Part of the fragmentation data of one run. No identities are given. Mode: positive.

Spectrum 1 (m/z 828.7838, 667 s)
226.950 <1.000> 158.964 <0.400> 489.902 <0.333> 294.936 <0.291> 488.875 <0.264> 336.929 <0.249> 362.955 <0.233> 339.048 <0.215> 430.903 <0.200> 216.922 <0.197> 123.102 <0.194> 352.900 <0.191> 307.162 <0.185> 491.932 <0.185> 540.897 <0.185> 218.927 <0.182> 423.229 <0.179> 453.275 <0.179>.

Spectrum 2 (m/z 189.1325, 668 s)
134.096 <1.000> 149.121 <0.336> 173.106 <0.249> 174.136 <0.205> 135.108 <0.180> 158.076 <0.178> 158.099 <0.178> 145.083 <0.164> 150.121 <0.158> 160.110 <0.158> 148.111 <0.153> 159.099 <0.148> 172.110 <0.148> 189.134 <0.148> 174.115 <0.145> 133.074 <0.128> 136.112 <0.126> 100.957 <0.115>.

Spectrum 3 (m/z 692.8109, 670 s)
226.954 <1.000> 200.946 <0.452> 362.932 <0.340> 216.923 <0.310> 336.925 <0.257> 158.968 <0.254> 420.905 <0.224> 430.921 <0.211> 408.212 <0.205> 393.300 <0.201> 404.921 <0.195> 689.531 <0.195> 135.003 <0.188> 669.779 <0.182> 353.164 <0.178> 498.900 <0.178> 502.868 <0.178> 601.594 <0.168>.

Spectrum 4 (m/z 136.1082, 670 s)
121.089 <1.000> 120.081 <0.531> 136.112 <0.354> 106.066 <0.203> 134.097 <0.173> 105.056 <0.082> 123.101 <0.065> 93.071 <0.059> 122.091 <0.049> 91.058 <0.042>.

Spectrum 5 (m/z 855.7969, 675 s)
226.952 <1.000> 583.871 <0.275> 381.307 <0.220> 362.925 <0.212> 158.966 <0.194> 582.879 <0.187> 514.893 <0.184> 516.942 <0.177> 311.932 <0.169> 609.890 <0.167> 106.953 <0.162> 294.936 <0.157> 404.908 <0.149> 449.912 <0.146> 336.928 <0.141> 380.899 <0.139> 744.841 <0.136> 431.861 <0.134>.

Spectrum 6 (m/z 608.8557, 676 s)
200.953 <1.000> 226.952 <0.267> 158.964 <0.166> 268.944 <0.140> 336.922 <0.118> 379.940 <0.115> 135.002 <0.105> 239.953 <0.101> 393.295 <0.100> 454.945 <0.095> 607.326 <0.088> 269.035 <0.084> 478.500 <0.084> 265.964 <0.083> 250.955 <0.081> 605.435 <0.081> 337.937 <0.079> 315.147 <0.074>.

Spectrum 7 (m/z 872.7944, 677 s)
226.950 <1.000> 430.908 <0.271> 634.859 <0.203> 838.835 <0.145> 464.872 <0.140> 299.088 <0.138> 669.149 <0.135> 794.278 <0.135> 158.962 <0.133> 362.924 <0.133> 447.914 <0.133> 273.108 <0.130> 461.972 <0.128> 532.859 <0.128> 362.794 <0.126> 596.886 <0.126> 770.830 <0.119> 827.245 <0.119>.

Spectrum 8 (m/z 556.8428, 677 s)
226.951 <1.000> 200.947 <0.487> 158.963 <0.332> 216.927 <0.183> 140.969 <0.175> 554.869 <0.172> 162.935 <0.161> 217.929 <0.161> 218.923 <0.152> 430.910 <0.149> 211.091 <0.132> 294.945 <0.132> 337.922 <0.127> 383.221 <0.124> 218.958 <0.121> 52.900 <0.115> 336.931 <0.110> 554.547 <0.101>.

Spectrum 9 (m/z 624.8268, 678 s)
226.953 <1.000> 352.900 <0.427> 216.926 <0.368> 158.965 <0.285> 594.342 <0.241> 426.938 <0.195> 132.995 <0.192> 554.886 <0.192> 407.850 <0.186> 495.417 <0.173> 270.968 <0.167> 300.205 <0.164> 218.918 <0.161> 239.082 <0.158> 263.202 <0.158> 417.227 <0.155> 423.208 <0.155> 416.866 <0.152>.

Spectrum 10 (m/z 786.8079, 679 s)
226.952 <1.000> 378.913 <0.423> 447.910 <0.351> 430.916 <0.268> 465.244 <0.237> 242.932 <0.203> 243.951 <0.203> 783.172 <0.196> 111.118 <0.192> 200.961 <0.189> 380.911 <0.186> 326.909 <0.182> 244.987 <0.179> 375.934 <0.179> 434.892 <0.179> 362.926 <0.175> 721.674 <0.168> 540.909 <0.161>.

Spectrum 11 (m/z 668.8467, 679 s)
226.952 <1.000> 430.915 <0.259> 362.934 <0.234> 158.963 <0.227> 566.881 <0.206> 294.946 <0.142> 465.205 <0.140> 599.343 <0.140> 385.053 <0.138> 396.917 <0.136> 425.887 <0.134> 336.948 <0.127> 352.888 <0.125> 272.978 <0.119> 597.332 <0.113> 423.963 <0.110> 448.948 <0.108> 665.360 <0.108>.

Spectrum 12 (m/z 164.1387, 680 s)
135.105 <1.000> 134.097 <0.486> 120.082 <0.264> 148.111 <0.215> 106.066 <0.173> 149.122 <0.168> 133.090 <0.155> 121.088 <0.118> 136.105 <0.112> 162.140 <0.084> 107.074 <0.074> 135.126 <0.073> 150.126 <0.065> 122.093 <0.063> 91.057 <0.053> 146.093 <0.053> 122.055 <0.051> 147.102 <0.051>.

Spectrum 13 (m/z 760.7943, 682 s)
226.954 <1.000> 352.900 <0.490> 294.939 <0.291> 430.918 <0.278> 558.870 <0.229> 198.982 <0.225> 354.921 <0.219> 209.081 <0.212> 311.004 <0.212> 353.920 <0.206> 420.886 <0.199> 353.933 <0.196> 200.954 <0.193> 158.971 <0.180> 216.926 <0.180> 227.954 <0.177> 616.886 <0.177> 633.436 <0.177>.

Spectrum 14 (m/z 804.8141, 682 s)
226.954 <1.000> 430.919 <0.328> 349.245 <0.238> 498.908 <0.233> 770.858 <0.224> 294.929 <0.193> 540.884 <0.182> 534.917 <0.177> 570.851 <0.160> 327.272 <0.154> 396.877 <0.151> 393.230 <0.148> 362.928 <0.146> 158.967 <0.143> 227.954 <0.143> 530.857 <0.140> 668.808 <0.134> 528.890 <0.129>.

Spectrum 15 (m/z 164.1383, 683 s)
135.105 <1.000> 134.097 <0.891> 149.119 <0.473> 136.109 <0.370> 121.089 <0.216> 120.082 <0.211> 148.113 <0.192> 150.123 <0.141> 135.131 <0.135> 106.064 <0.124> 107.087 <0.122> 132.079 <0.107> 91.059 <0.105> 103.054 <0.104> 131.076 <0.104> 146.084 <0.104> 117.065 <0.096> 133.087 <0.094>.

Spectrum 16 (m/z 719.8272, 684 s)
226.951 <1.000> 378.918 <0.377> 243.939 <0.341> 158.965 <0.270> 379.916 <0.263> 362.926 <0.253> 242.926 <0.240> 462.860 <0.237> 200.951 <0.201> 378.973 <0.201> 336.930 <0.198> 174.945 <0.195> 674.492 <0.192> 244.968 <0.188> 404.906 <0.185> 379.105 <0.182> 416.903 <0.175> 311.937 <0.172>.

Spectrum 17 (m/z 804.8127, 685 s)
226.953 <1.000> 362.930 <0.542> 430.914 <0.454> 158.962 <0.369> 213.952 <0.229> 227.949 <0.205> 709.135 <0.205> 242.926 <0.201> 209.072 <0.195> 535.022 <0.191> 265.963 <0.177> 271.978 <0.177> 421.225 <0.177> 801.516 <0.177> 378.899 <0.174> 420.886 <0.174> 634.885 <0.174> 461.045 <0.167>.

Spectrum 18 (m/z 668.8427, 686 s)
226.955 <1.000> 430.913 <0.532> 362.931 <0.368> 566.883 <0.258> 464.860 <0.183> 399.939 <0.166> 404.905 <0.166> 325.021 <0.158> 396.214 <0.158> 162.050 <0.155> 326.911 <0.155> 366.139 <0.155> 200.954 <0.150> 258.912 <0.147> 566.336 <0.147> 666.385 <0.144> 188.976 <0.141> 279.157 <0.141>.

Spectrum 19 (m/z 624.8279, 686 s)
226.954 <1.000> 216.925 <0.390> 362.928 <0.259> 158.965 <0.215> 434.903 <0.210> 404.941 <0.188> 218.924 <0.172> 407.239 <0.166> 264.136 <0.155> 283.989 <0.155> 420.874 <0.153> 336.917 <0.150> 200.957 <0.147> 298.934 <0.147> 230.927 <0.144> 423.286 <0.144> 376.925 <0.142> 588.327 <0.142>.

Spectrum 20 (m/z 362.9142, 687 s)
158.965 <1.000> 90.973 <0.369> 330.173 <0.324> 161.016 <0.301> 305.136 <0.295> 159.022 <0.284> 226.953 <0.267> 120.086 <0.239> 227.037 <0.239> 361.183 <0.239> 159.970 <0.227> 230.057 <0.222> 242.042 <0.210> 232.060 <0.205> 318.201 <0.193> 324.358 <0.188> 299.089 <0.182> 318.755 <0.170>.

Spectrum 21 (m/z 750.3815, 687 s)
709.381 <1.000> 710.381 <0.474> 711.387 <0.459> 226.950 <0.173> 336.927 <0.123> 533.891 <0.118> 566.906 <0.118> 270.976 <0.116> 712.391 <0.114> 222.095 <0.107> 200.957 <0.105> 498.923 <0.105> 243.946 <0.103> 275.905 <0.097> 276.927 <0.096> 354.898 <0.096> 530.850 <0.096> 472.895 <0.094>.

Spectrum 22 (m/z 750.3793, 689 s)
709.378 <1.000> 711.386 <0.569> 710.382 <0.509> 712.381 <0.244> 226.954 <0.189> 158.966 <0.144> 270.984 <0.087> 422.894 <0.083> 362.931 <0.079> 532.857 <0.079> 709.524 <0.079> 448.320 <0.072> 164.115 <0.070> 162.974 <0.068> 748.504 <0.068> 216.929 <0.065> 498.288 <0.065> 317.251 <0.064>.

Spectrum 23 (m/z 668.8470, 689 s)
226.952 <1.000> 430.916 <0.463> 362.931 <0.362> 243.947 <0.214> 566.896 <0.203> 498.905 <0.195> 651.774 <0.167> 258.910 <0.164> 260.905 <0.162> 278.978 <0.156> 463.220 <0.156> 634.872 <0.156> 336.970 <0.153> 591.021 <0.153> 276.934 <0.151> 407.056 <0.148> 587.894 <0.148> 666.576 <0.148>.

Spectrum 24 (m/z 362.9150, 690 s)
158.965 <1.000> 226.956 <0.757> 240.057 <0.380> 202.994 <0.221> 155.838 <0.209> 249.162 <0.205> 156.948 <0.198> 360.362 <0.175> 159.967 <0.171> 230.063 <0.167> 241.052 <0.156> 233.055 <0.114> 160.156 <0.099> 228.962 <0.084> 161.031 <0.068>.

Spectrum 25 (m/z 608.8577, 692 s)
200.954 <1.000> 158.964 <0.327> 226.954 <0.323> 336.927 <0.209> 135.004 <0.204> 294.937 <0.151> 268.964 <0.135> 298.927 <0.131> 333.944 <0.131> 270.978 <0.129> 202.994 <0.123> 285.017 <0.120> 265.968 <0.112> 271.992 <0.110> 366.913 <0.110> 337.916 <0.108> 363.148 <0.108> 527.161 <0.108>.

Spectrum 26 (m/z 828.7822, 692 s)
226.952 <1.000> 430.915 <0.495> 354.892 <0.401> 336.935 <0.344> 158.966 <0.315> 404.916 <0.284> 362.918 <0.256> 218.931 <0.218> 420.889 <0.214> 352.896 <0.205> 421.900 <0.189> 557.929 <0.183> 744.859 <0.183> 672.812 <0.177> 634.887 <0.173> 200.986 <0.170> 294.938 <0.170> 349.903 <0.167>.

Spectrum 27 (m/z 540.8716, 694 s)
200.953 <1.000> 158.962 <0.388> 129.987 <0.255> 226.951 <0.250> 539.220 <0.234> 135.006 <0.220> 311.924 <0.161> 449.222 <0.142> 504.844 <0.140> 267.071 <0.128> 539.344 <0.126> 197.978 <0.122> 228.238 <0.117> 336.922 <0.112> 268.938 <0.108> 281.103 <0.108> 134.014 <0.103> 265.960 <0.103>.

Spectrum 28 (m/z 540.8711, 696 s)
200.954 <1.000> 135.003 <0.232> 129.988 <0.207> 158.963 <0.148> 408.895 <0.131> 336.928 <0.124> 202.957 <0.120> 299.298 <0.117> 539.315 <0.117> 201.954 <0.108> 289.143 <0.108> 425.343 <0.106> 458.783 <0.101> 226.954 <0.094> 232.029 <0.089> 538.359 <0.085> 242.243 <0.082> 475.879 <0.082>.

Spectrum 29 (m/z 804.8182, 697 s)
226.949 <1.000> 430.909 <0.478> 362.927 <0.265> 634.872 <0.262> 566.883 <0.255> 770.847 <0.203> 268.966 <0.200> 801.617 <0.167> 129.982 <0.155> 445.931 <0.150> 200.943 <0.145> 90.977 <0.142> 270.968 <0.140> 499.890 <0.140> 556.841 <0.140> 253.109 <0.130> 585.552 <0.130> 404.919 <0.127>.

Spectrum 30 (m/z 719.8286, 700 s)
226.952 <1.000> 200.948 <0.322> 243.944 <0.285> 378.924 <0.275> 408.993 <0.248> 161.011 <0.235> 379.912 <0.235> 430.919 <0.235> 468.865 <0.221> 158.970 <0.218> 108.951 <0.215> 309.991 <0.211> 666.843 <0.211> 303.116 <0.205> 362.924 <0.201> 336.926 <0.198> 310.926 <0.195> 294.938 <0.188>.

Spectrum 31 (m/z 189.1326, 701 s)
134.097 <1.000> 148.115 <0.480> 149.121 <0.375> 163.134 <0.188> 160.113 <0.182> 135.100 <0.179> 174.115 <0.179> 187.123 <0.176> 159.095 <0.148> 147.102 <0.139> 173.103 <0.131> 150.101 <0.105> 157.100 <0.105> 150.130 <0.099> 160.093 <0.094> 133.859 <0.062> 150.848 <0.051>.

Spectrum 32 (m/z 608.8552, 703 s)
200.952 <1.000> 336.930 <0.280> 270.976 <0.194> 226.952 <0.181> 97.065 <0.163> 158.964 <0.130> 419.010 <0.130> 216.935 <0.121> 266.964 <0.121> 349.229 <0.121> 265.968 <0.119> 119.959 <0.117> 129.987 <0.117> 271.027 <0.113> 608.849 <0.113> 135.003 <0.110> 347.227 <0.110> 405.117 <0.108>.

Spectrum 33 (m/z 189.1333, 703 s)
134.096 <1.000> 149.123 <0.213> 121.087 <0.173> 174.127 <0.165> 160.118 <0.117> 158.095 <0.113> 159.097 <0.112> 173.106 <0.112> 135.101 <0.106> 115.094 <0.098> 146.094 <0.096> 147.093 <0.096> 150.123 <0.089> 108.903 <0.086> 148.118 <0.086> 185.114 <0.084> 145.072 <0.082> 119.072 <0.069>.

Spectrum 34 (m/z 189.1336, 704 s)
134.097 <1.000> 149.120 <0.904> 160.109 <0.222> 148.116 <0.213> 132.069 <0.210> 159.087 <0.198> 130.069 <0.167> 173.117 <0.161> 189.135 <0.161> 145.092 <0.154> 172.105 <0.154> 135.104 <0.148> 152.105 <0.136> 160.078 <0.117> 174.114 <0.114>.

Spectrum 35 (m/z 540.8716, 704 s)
200.954 <1.000> 158.962 <0.375> 226.949 <0.221> 136.007 <0.186> 282.318 <0.181> 539.307 <0.175> 401.313 <0.172> 150.125 <0.169> 265.965 <0.169> 298.910 <0.160> 228.957 <0.152> 357.139 <0.149> 203.062 <0.146> 230.927 <0.140> 224.027 <0.132> 129.989 <0.123> 135.006 <0.120> 272.254 <0.115>.

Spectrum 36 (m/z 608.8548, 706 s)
200.953 <1.000> 226.954 <0.351> 158.968 <0.247> 606.408 <0.181> 135.003 <0.168> 336.928 <0.166> 352.902 <0.135> 130.966 <0.127> 132.984 <0.127> 243.937 <0.127> 181.160 <0.114> 140.962 <0.102> 375.258 <0.102> 268.946 <0.094> 518.854 <0.092> 200.980 <0.091> 218.967 <0.091> 375.921 <0.089>.

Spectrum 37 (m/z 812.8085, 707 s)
226.954 <1.000> 608.884 <0.447> 404.922 <0.398> 150.128 <0.377> 200.952 <0.320> 676.867 <0.265> 540.888 <0.257> 568.920 <0.219> 362.926 <0.199> 481.824 <0.196> 443.914 <0.184> 265.974 <0.176> 702.330 <0.176> 317.140 <0.173> 379.898 <0.173> 381.294 <0.173> 538.923 <0.170> 610.928 <0.156>.

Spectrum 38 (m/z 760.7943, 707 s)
226.952 <1.000> 352.906 <0.609> 336.933 <0.238> 757.600 <0.238> 421.906 <0.223> 608.876 <0.215> 420.890 <0.202> 430.914 <0.202> 158.963 <0.192> 404.909 <0.181> 415.388 <0.179> 487.164 <0.171> 135.013 <0.166> 393.288 <0.155> 311.945 <0.153> 267.959 <0.140> 621.475 <0.137> 660.847 <0.135>.

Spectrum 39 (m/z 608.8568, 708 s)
200.952 <1.000> 336.928 <0.469> 197.978 <0.455> 226.953 <0.293> 265.969 <0.276> 158.963 <0.226> 270.970 <0.226> 201.958 <0.191> 514.814 <0.164> 338.967 <0.161> 135.005 <0.158> 329.265 <0.152> 221.087 <0.150> 366.905 <0.147> 312.937 <0.141> 335.972 <0.141> 197.072 <0.138> 266.973 <0.135>.

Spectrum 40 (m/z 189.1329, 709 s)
134.097 <1.000> 149.121 <0.816> 158.092 <0.198> 148.108 <0.165> 150.123 <0.162> 135.104 <0.154> 159.092 <0.154> 146.105 <0.151> 117.058 <0.140> 147.095 <0.126> 136.083 <0.102> 174.115 <0.099> 186.131 <0.082>.

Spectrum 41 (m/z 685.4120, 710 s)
134.999 <1.000> 158.963 <0.856> 226.951 <0.789> 336.920 <0.789> 430.916 <0.767> 218.916 <0.745> 250.165 <0.689> 200.952 <0.645> 333.962 <0.645> 349.196 <0.645> 140.972 <0.623> 664.121 <0.623> 353.085 <0.611> 511.915 <0.600> 553.195 <0.600> 88.025 <0.589> 298.913 <0.589> 511.856 <0.589>.

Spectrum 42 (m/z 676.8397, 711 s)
336.930 <1.000> 226.951 <0.832> 200.955 <0.450> 270.980 <0.322> 404.915 <0.302> 337.933 <0.271> 472.899 <0.259> 294.939 <0.242> 338.926 <0.188> 475.923 <0.185> 508.333 <0.185> 566.861 <0.171> 605.892 <0.168> 169.828 <0.162> 606.519 <0.162> 243.943 <0.157> 379.926 <0.157> 606.568 <0.157>.

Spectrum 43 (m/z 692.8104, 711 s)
226.951 <1.000> 352.896 <0.724> 216.922 <0.620> 200.954 <0.327> 158.966 <0.313> 422.872 <0.219> 357.290 <0.192> 362.917 <0.189> 285.938 <0.182> 659.901 <0.182> 498.896 <0.178> 265.973 <0.172> 336.929 <0.172> 430.907 <0.168> 421.919 <0.165> 266.990 <0.162> 284.905 <0.158> 353.924 <0.158>.

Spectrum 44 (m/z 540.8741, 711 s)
200.955 <1.000> 129.988 <0.269> 226.952 <0.244> 336.936 <0.200> 135.003 <0.160> 107.966 <0.158> 413.306 <0.151> 158.965 <0.137> 339.153 <0.135> 155.029 <0.132> 403.141 <0.128> 270.983 <0.125> 243.164 <0.123> 195.101 <0.118> 344.234 <0.104> 538.858 <0.100> 243.931 <0.097> 268.938 <0.097>.

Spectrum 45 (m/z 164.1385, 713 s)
135.104 <1.000> 134.098 <0.548> 148.111 <0.170> 120.079 <0.127> 121.088 <0.121> 136.108 <0.112> 149.121 <0.109> 93.071 <0.096> 146.094 <0.066> 147.090 <0.063> 115.052 <0.061> 150.118 <0.059> 133.091 <0.058> 118.065 <0.057> 95.073 <0.056> 119.074 <0.056> 162.127 <0.055> 47.025 <0.053>.

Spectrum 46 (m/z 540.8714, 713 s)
200.954 <1.000> 135.004 <0.228> 282.282 <0.172> 129.993 <0.160> 538.823 <0.160> 226.949 <0.155> 134.025 <0.152> 158.965 <0.150> 353.191 <0.135> 184.985 <0.132> 201.960 <0.132> 268.951 <0.130> 270.977 <0.125> 271.057 <0.125> 270.004 <0.120> 344.929 <0.120> 265.960 <0.110> 195.099 <0.107>.

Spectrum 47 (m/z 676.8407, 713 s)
200.953 <1.000> 336.930 <0.806> 226.954 <0.368> 265.970 <0.189> 430.914 <0.189> 312.012 <0.169> 607.437 <0.152> 129.990 <0.150> 244.952 <0.147> 406.979 <0.142> 243.940 <0.137> 607.221 <0.137> 472.902 <0.135> 217.093 <0.127> 342.026 <0.125> 134.999 <0.123> 337.935 <0.123> 158.967 <0.120>.

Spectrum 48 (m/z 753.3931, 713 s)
685.438 <1.000> 686.437 <0.418> 709.383 <0.296> 226.953 <0.290> 688.452 <0.203> 687.437 <0.145> 685.633 <0.123> 158.964 <0.111> 362.952 <0.102> 200.963 <0.099> 367.912 <0.096> 472.890 <0.084> 294.945 <0.081> 608.870 <0.081> 750.514 <0.079> 566.890 <0.078> 258.990 <0.076> 605.898 <0.076>.

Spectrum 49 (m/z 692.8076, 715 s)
226.953 <1.000> 216.925 <0.493> 362.932 <0.304> 430.922 <0.281> 284.908 <0.275> 175.960 <0.209> 354.896 <0.209> 294.950 <0.206> 352.902 <0.203> 265.963 <0.197> 243.951 <0.194> 270.986 <0.194> 217.933 <0.188> 690.516 <0.168> 502.884 <0.159> 200.953 <0.156> 336.934 <0.154> 458.937 <0.154>.

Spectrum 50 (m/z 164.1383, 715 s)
135.105 <1.000> 134.097 <0.790> 120.080 <0.259> 149.121 <0.250> 121.088 <0.195> 148.113 <0.140> 136.108 <0.113> 105.082 <0.075> 119.065 <0.069> 133.086 <0.067> 132.081 <0.064> 107.069 <0.063> 135.956 <0.063> 122.088 <0.057> 147.103 <0.057> 150.123 <0.048> 115.048 <0.043> 146.093 <0.041>.

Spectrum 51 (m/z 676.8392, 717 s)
336.925 <1.000> 472.897 <0.486> 265.964 <0.448> 401.940 <0.344> 404.916 <0.294> 362.928 <0.212> 497.855 <0.198> 158.965 <0.162> 338.955 <0.159> 436.874 <0.154> 609.246 <0.148> 423.428 <0.143> 523.838 <0.143> 634.892 <0.143> 270.974 <0.140> 471.227 <0.140> 430.911 <0.135> 544.257 <0.135>.

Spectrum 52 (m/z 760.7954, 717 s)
226.954 <1.000> 216.922 <0.356> 362.927 <0.282> 200.960 <0.217> 336.922 <0.215> 227.953 <0.198> 294.941 <0.193> 758.673 <0.189> 265.966 <0.184> 284.915 <0.167> 404.948 <0.157> 469.923 <0.146> 352.898 <0.136> 286.951 <0.126> 420.874 <0.126> 507.896 <0.119> 158.965 <0.115> 223.101 <0.115>.

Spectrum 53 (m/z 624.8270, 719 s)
226.951 <1.000> 216.922 <0.573> 218.920 <0.493> 158.962 <0.289> 200.952 <0.228> 352.898 <0.194> 410.865 <0.162> 217.947 <0.159> 107.970 <0.151> 298.916 <0.151> 367.907 <0.151> 621.395 <0.146> 421.899 <0.141> 616.825 <0.141> 153.051 <0.138> 325.153 <0.138> 201.960 <0.130> 287.153 <0.130>.

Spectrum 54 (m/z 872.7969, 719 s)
226.951 <1.000> 362.927 <0.309> 430.915 <0.278> 566.918 <0.256> 702.876 <0.231> 226.904 <0.209> 566.887 <0.204> 735.771 <0.179> 605.923 <0.171> 301.147 <0.162> 294.940 <0.160> 608.883 <0.157> 659.502 <0.154> 469.928 <0.143> 158.965 <0.138> 317.136 <0.138> 404.949 <0.132> 405.049 <0.130>.

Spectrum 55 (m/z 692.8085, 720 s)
226.953 <1.000> 216.923 <0.467> 158.964 <0.383> 420.894 <0.327> 362.939 <0.307> 502.872 <0.280> 90.981 <0.273> 218.921 <0.217> 284.912 <0.207> 301.155 <0.207> 294.943 <0.203> 352.900 <0.197> 379.911 <0.190> 481.022 <0.190> 313.188 <0.187> 420.993 <0.183> 444.892 <0.183> 221.117 <0.177>.

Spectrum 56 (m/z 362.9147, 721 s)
158.966 <1.000> 226.952 <0.238> 232.065 <0.212> 179.148 <0.139> 241.059 <0.137> 123.086 <0.135> 160.973 <0.105> 230.061 <0.101> 319.150 <0.095> 240.052 <0.093> 90.977 <0.077> 159.045 <0.065> 159.965 <0.065> 249.106 <0.065> 224.993 <0.059>.

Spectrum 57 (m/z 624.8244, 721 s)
226.952 <1.000> 158.968 <0.583> 216.926 <0.575> 352.896 <0.504> 200.961 <0.425> 218.915 <0.377> 150.135 <0.310> 420.893 <0.310> 217.087 <0.282> 318.937 <0.274> 476.879 <0.246> 622.454 <0.238> 227.964 <0.230> 298.912 <0.206> 366.959 <0.206> 434.891 <0.198> 311.940 <0.194> 353.908 <0.190>.

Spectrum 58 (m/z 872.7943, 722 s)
226.953 <1.000> 362.929 <0.619> 430.919 <0.317> 498.898 <0.292> 666.856 <0.269> 566.895 <0.256> 202.991 <0.215> 294.943 <0.215> 667.069 <0.205> 665.857 <0.176> 702.857 <0.176> 608.867 <0.173> 265.967 <0.170> 698.308 <0.170> 432.923 <0.167> 158.968 <0.163> 409.174 <0.160> 559.519 <0.160>.

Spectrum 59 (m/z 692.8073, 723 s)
226.953 <1.000> 200.953 <0.362> 216.923 <0.354> 294.940 <0.252> 265.978 <0.241> 336.958 <0.181> 540.895 <0.178> 352.893 <0.171> 689.803 <0.171> 362.926 <0.168> 420.879 <0.163> 354.890 <0.157> 503.870 <0.152> 545.063 <0.152> 690.577 <0.144> 227.954 <0.136> 286.897 <0.136> 354.992 <0.136>.

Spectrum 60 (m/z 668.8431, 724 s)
226.951 <1.000> 430.921 <0.681> 362.926 <0.505> 566.885 <0.355> 634.885 <0.297> 498.895 <0.291> 158.964 <0.265> 292.201 <0.265> 200.949 <0.256> 238.882 <0.249> 174.934 <0.227> 637.202 <0.211> 649.138 <0.211> 294.938 <0.192> 227.952 <0.182> 530.864 <0.182> 432.902 <0.179> 666.534 <0.166>.

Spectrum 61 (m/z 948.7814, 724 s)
226.952 <1.000> 608.876 <0.343> 265.961 <0.287> 812.865 <0.278> 605.915 <0.227> 362.917 <0.215> 869.297 <0.209> 673.907 <0.200> 290.187 <0.188> 702.863 <0.188> 799.269 <0.182> 404.933 <0.179> 294.932 <0.176> 719.886 <0.176> 268.961 <0.164> 430.909 <0.164> 673.565 <0.161> 472.915 <0.158>.

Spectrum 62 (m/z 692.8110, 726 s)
226.951 <1.000> 158.965 <0.608> 216.923 <0.422> 352.894 <0.358> 200.953 <0.298> 336.929 <0.289> 218.918 <0.262> 327.000 <0.202> 430.914 <0.193> 294.938 <0.187> 354.899 <0.184> 420.889 <0.184> 181.088 <0.178> 326.896 <0.178> 270.994 <0.175> 406.889 <0.172> 265.966 <0.169> 654.319 <0.166>.

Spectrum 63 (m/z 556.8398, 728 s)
226.951 <1.000> 216.921 <0.590> 200.952 <0.476> 158.965 <0.350> 165.092 <0.221> 362.935 <0.214> 274.897 <0.202> 162.943 <0.196> 554.875 <0.192> 285.931 <0.183> 270.274 <0.177> 140.962 <0.170> 211.960 <0.170> 406.909 <0.170> 218.924 <0.167> 311.930 <0.164> 344.932 <0.161> 410.825 <0.161>.

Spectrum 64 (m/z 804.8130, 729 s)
226.953 <1.000> 362.930 <0.398> 227.961 <0.236> 158.966 <0.230> 702.875 <0.230> 566.871 <0.225> 498.891 <0.214> 430.921 <0.177> 447.912 <0.149> 266.980 <0.147> 531.874 <0.147> 611.834 <0.142> 766.160 <0.133> 395.882 <0.116> 533.932 <0.116> 802.576 <0.114> 468.890 <0.112> 465.913 <0.109>.

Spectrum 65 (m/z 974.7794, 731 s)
430.916 <1.000> 226.955 <0.812> 566.890 <0.716> 498.902 <0.492> 702.870 <0.410> 362.924 <0.336> 770.849 <0.325> 634.878 <0.280> 500.900 <0.219> 363.940 <0.180> 567.886 <0.132> 771.884 <0.130> 709.831 <0.128> 90.977 <0.124> 216.924 <0.124> 631.620 <0.124> 897.793 <0.124> 572.850 <0.119>.

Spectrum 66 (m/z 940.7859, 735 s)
226.954 <1.000> 362.930 <0.331> 404.929 <0.282> 498.891 <0.282> 336.942 <0.230> 294.941 <0.227> 279.167 <0.218> 158.965 <0.211> 362.903 <0.201> 159.975 <0.198> 352.898 <0.198> 702.861 <0.198> 440.115 <0.195> 106.955 <0.188> 530.878 <0.185> 830.807 <0.185> 462.885 <0.179> 770.832 <0.179>.

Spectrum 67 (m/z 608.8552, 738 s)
200.953 <1.000> 226.954 <0.565> 158.965 <0.276> 336.928 <0.271> 270.982 <0.169> 242.922 <0.159> 380.170 <0.154> 240.067 <0.151> 339.164 <0.151> 405.234 <0.151> 606.888 <0.148> 131.001 <0.146> 265.966 <0.146> 201.956 <0.141> 469.290 <0.141> 375.937 <0.138> 135.006 <0.128> 216.923 <0.128>.

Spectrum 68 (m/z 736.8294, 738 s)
226.952 <1.000> 430.911 <0.489> 362.923 <0.417> 158.967 <0.356> 227.954 <0.337> 566.884 <0.324> 401.947 <0.233> 498.912 <0.230> 359.245 <0.210> 420.890 <0.210> 599.838 <0.207> 336.932 <0.194> 294.935 <0.188> 327.905 <0.184> 734.385 <0.175> 453.894 <0.165> 463.878 <0.165> 488.874 <0.162>.

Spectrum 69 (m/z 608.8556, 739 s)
200.953 <1.000> 226.949 <0.203> 268.944 <0.200> 270.977 <0.187> 336.929 <0.100> 201.957 <0.091> 265.961 <0.085> 363.922 <0.085> 436.207 <0.084> 129.987 <0.082> 422.063 <0.081> 150.133 <0.080> 337.933 <0.075> 379.914 <0.075> 231.096 <0.074> 243.939 <0.074> 264.126 <0.069> 277.139 <0.068>.

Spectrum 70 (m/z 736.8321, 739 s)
226.951 <1.000> 430.917 <0.362> 733.591 <0.214> 431.909 <0.187> 566.886 <0.182> 733.505 <0.175> 599.867 <0.158> 227.952 <0.151> 381.291 <0.143> 702.858 <0.143> 247.052 <0.141> 174.942 <0.129> 294.935 <0.129> 455.299 <0.126> 603.030 <0.126> 379.906 <0.124> 270.985 <0.121> 200.954 <0.119>.

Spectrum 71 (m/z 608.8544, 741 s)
200.953 <1.000> 226.954 <0.281> 158.962 <0.176> 324.000 <0.149> 336.932 <0.131> 231.106 <0.119> 251.180 <0.119> 396.905 <0.117> 605.443 <0.115> 129.990 <0.113> 408.917 <0.113> 135.002 <0.111> 266.968 <0.111> 268.958 <0.111> 270.980 <0.111> 252.956 <0.109> 268.933 <0.109> 335.973 <0.109>.

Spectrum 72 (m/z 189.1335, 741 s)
134.096 <1.000> 149.123 <0.531> 150.126 <0.422> 159.094 <0.274> 135.104 <0.257> 189.136 <0.230> 104.055 <0.178> 118.963 <0.165> 173.109 <0.163> 160.122 <0.158> 158.099 <0.156> 148.109 <0.148> 172.098 <0.136> 174.131 <0.136> 121.087 <0.114> 145.094 <0.114> 146.098 <0.101> 161.110 <0.091>.

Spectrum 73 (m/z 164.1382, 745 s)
135.105 <1.000> 134.097 <0.559> 120.082 <0.275> 149.119 <0.208> 136.108 <0.181> 146.097 <0.139> 148.114 <0.130> 119.074 <0.111> 121.085 <0.107> 115.065 <0.088> 106.069 <0.086> 118.069 <0.077> 133.068 <0.077> 147.098 <0.076> 107.087 <0.069> 117.061 <0.069> 162.127 <0.059> 160.119 <0.058>.

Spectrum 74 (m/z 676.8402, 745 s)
226.952 <1.000> 336.931 <0.945> 472.902 <0.415> 404.918 <0.369> 270.976 <0.286> 265.969 <0.255> 401.964 <0.222> 447.905 <0.209> 642.921 <0.206> 602.181 <0.185> 498.912 <0.182> 135.011 <0.172> 267.973 <0.166> 401.936 <0.166> 473.894 <0.163> 639.023 <0.163> 614.625 <0.157> 200.952 <0.154>.

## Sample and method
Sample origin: Acropora yongei
Mass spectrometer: maXis
Extract: 70% methanol
Material: coral tissue extract
Method: C18 UPLC, positive ESI, maXis Q-TOF
Project: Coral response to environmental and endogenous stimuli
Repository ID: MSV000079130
